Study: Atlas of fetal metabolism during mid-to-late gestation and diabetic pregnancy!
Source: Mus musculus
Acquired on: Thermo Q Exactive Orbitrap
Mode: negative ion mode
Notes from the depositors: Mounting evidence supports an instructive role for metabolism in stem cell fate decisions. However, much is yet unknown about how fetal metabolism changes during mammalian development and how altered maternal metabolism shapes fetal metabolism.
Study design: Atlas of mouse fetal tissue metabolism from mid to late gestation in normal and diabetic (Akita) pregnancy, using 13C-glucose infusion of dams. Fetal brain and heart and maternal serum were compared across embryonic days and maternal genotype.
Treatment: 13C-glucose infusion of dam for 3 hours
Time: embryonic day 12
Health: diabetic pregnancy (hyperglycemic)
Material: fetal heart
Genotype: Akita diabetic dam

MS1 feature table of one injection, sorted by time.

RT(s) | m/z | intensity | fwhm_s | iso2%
1446 | 179.9876 | 8.4e3 | 25 | -
1446 | 196.0964 | 8.2e3 | 255 | -
1450 | 182.9794 | 2.5e4 | 61 | -
1450 | 166.0388 | 1.1e4 | 47 | -
1450 | 184.9418 | 8.7e3 | 54 | -
1450 | 378.0443 | 8.1e3 | 36 | -
1453 | 106.0395 | 1.3e5 | 18 | -
1453 | 182.8975 | 5.1e4 | 78 | -
1453 | 398.0198 | 1.6e4 | 171 | -
1453 | 165.9961 | 1.4e4 | 75 | -
1453 | 267.1082 | 8.7e3 | 29 | -
1453 | 139.0750 | 8.5e3 | 90 | -
1453 | 100.0025 | 8.0e3 | 136 | -
1457 | 194.0810 | 8.6e3 | 271 | -
1460 | 182.9428 | 2.1e4 | 32 | -
1460 | 258.9201 | 1.8e4 | 182 | -
1464 | 183.0284 | 5.2e4 | 72 | -
1464 | 410.0409 | 1.0e4 | 257 | -
1464 | 88.0470 | 9.3e3 | 275 | -
1464 | 135.9614 | 8.1e3 | 21 | -
1467 | 166.0597 | 1.9e4 | 43 | -
1467 | 374.0426 | 1.5e4 | 182 | -
1467 | 221.0809 | 9.6e3 | 227 | -
1467 | 294.1783 | 9.4e3 | 237 | -
1471 | 153.0907 | 9.3e3 | 163 | -
1471 | 96.9911 | 8.0e3 | 54 | -
1475 | 166.0310 | 2.3e4 | 25 | -
1475 | 77.0130 | 1.6e4 | 119 | -
1475 | 184.9259 | 9.7e3 | 90 | -
1475 | 99.0185 | 9.1e3 | 68 | -
1478 | 298.9125 | 2.1e4 | 171 | -
1482 | 182.8950 | 3.4e4 | 22 | -
1482 | 334.0180 | 9.8e3 | 127 | -
1482 | 187.1325 | 9.2e3 | 57 | -
1482 | 195.1016 | 8.1e3 | 108 | -
1486 | 182.9353 | 9.7e4 | 15 | -
1486 | 182.9871 | 8.5e4 | 29 | -
1486 | 182.9545 | 8.5e4 | 289 | -
1486 | 182.8979 | 3.7e4 | 36 | -
1486 | 166.0290 | 3.0e4 | 15 | -
1486 | 184.9514 | 2.7e4 | 111 | -
1486 | 248.5808 | 1.3e4 | 217 | -
1486 | 110.0596 | 1.0e4 | 47 | -
1489 | 167.0524 | 2.3e4 | 25 | -
1489 | 237.1333 | 1.4e4 | 50 | -
1489 | 135.0284 | 9.4e3 | 132 | -
1489 | 86.0313 | 8.0e3 | 110 | -
1489 | 288.0571 | 7.9e3 | 72 | -
1496 | 184.9887 | 3.1e4 | 50 | -
1496 | 182.9978 | 2.1e4 | 25 | -
1496 | 169.1217 | 1.4e4 | 150 | -
1496 | 258.1127 | 1.0e4 | 215 | -
1496 | 178.0532 | 9.7e3 | 272 | -
1496 | 312.1445 | 8.5e3 | 72 | -
1500 | 186.0757 | 1.0e4 | 202 | -
1504 | 184.9298 | 2.0e4 | 46 | -
1507 | 166.0774 | 3.0e4 | 50 | -
1507 | 166.0457 | 2.4e4 | 170 | -
1507 | 104.9986 | 1.1e4 | 119 | -
1511 | 181.0855 | 9.7e3 | 174 | -
1511 | 275.0916 | 8.6e3 | 67 | -
1511 | 166.0821 | 8.2e3 | 36 | -
1514 | 77.0130 | 1.9e4 | 126 | -
1514 | 288.1207 | 1.1e4 | 126 | -
1514 | 392.0303 | 8.1e3 | 157 | -
1518 | 166.0296 | 3.3e4 | 75 | -
1518 | 166.0603 | 2.2e4 | 82 | -
1518 | 167.0524 | 2.2e4 | 39 | -
1518 | 193.0858 | 8.6e3 | 28 | -
1518 | 118.9027 | 8.5e3 | 163 | -
1522 | 186.5167 | 9.4e3 | 57 | -
1522 | 198.0758 | 8.7e3 | 82 | -
1525 | 197.9566 | 1.2e4 | 189 | -
1528 | 182.8960 | 4.8e4 | 25 | -
1528 | 139.0055 | 3.0e4 | 285 | -
1528 | 166.0645 | 1.8e4 | 32 | -
1532 | 237.1333 | 1.5e4 | 95 | -
1532 | 97.0280 | 8.2e3 | 104 | -
1535 | 179.0701 | 8.2e3 | 127 | -
1539 | 408.1682 | 8.7e3 | 163 | -
1543 | 167.0523 | 2.5e4 | 14 | -
1543 | 224.9981 | 8.2e3 | 35 | -
1546 | 182.9973 | 3.1e4 | 14 | -
1546 | 166.0823 | 1.1e4 | 38 | -
1550 | 166.0685 | 1.0e4 | 28 | -
1550 | 184.9768 | 9.5e3 | 32 | -
1550 | 187.1325 | 9.2e3 | 53 | -
1550 | 181.0605 | 8.0e3 | 35 | -
1560 | 412.9851 | 1.0e4 | 216 | -
1564 | 183.0302 | 3.4e4 | 45 | -
1564 | 166.1096 | 1.4e4 | 149 | -
1564 | 146.9859 | 8.2e3 | 107 | -
1564 | 454.1738 | 8.1e3 | 152 | -
1571 | 166.0460 | 2.2e4 | 99 | -
1571 | 286.0123 | 8.3e3 | 31 | -
1574 | 184.8928 | 1.7e4 | 243 | -
1581 | 166.0779 | 2.7e4 | 28 | -
1581 | 184.9892 | 2.5e4 | 28 | -
1581 | 381.0256 | 1.0e4 | 59 | -
1585 | 166.0643 | 1.5e4 | 17 | -
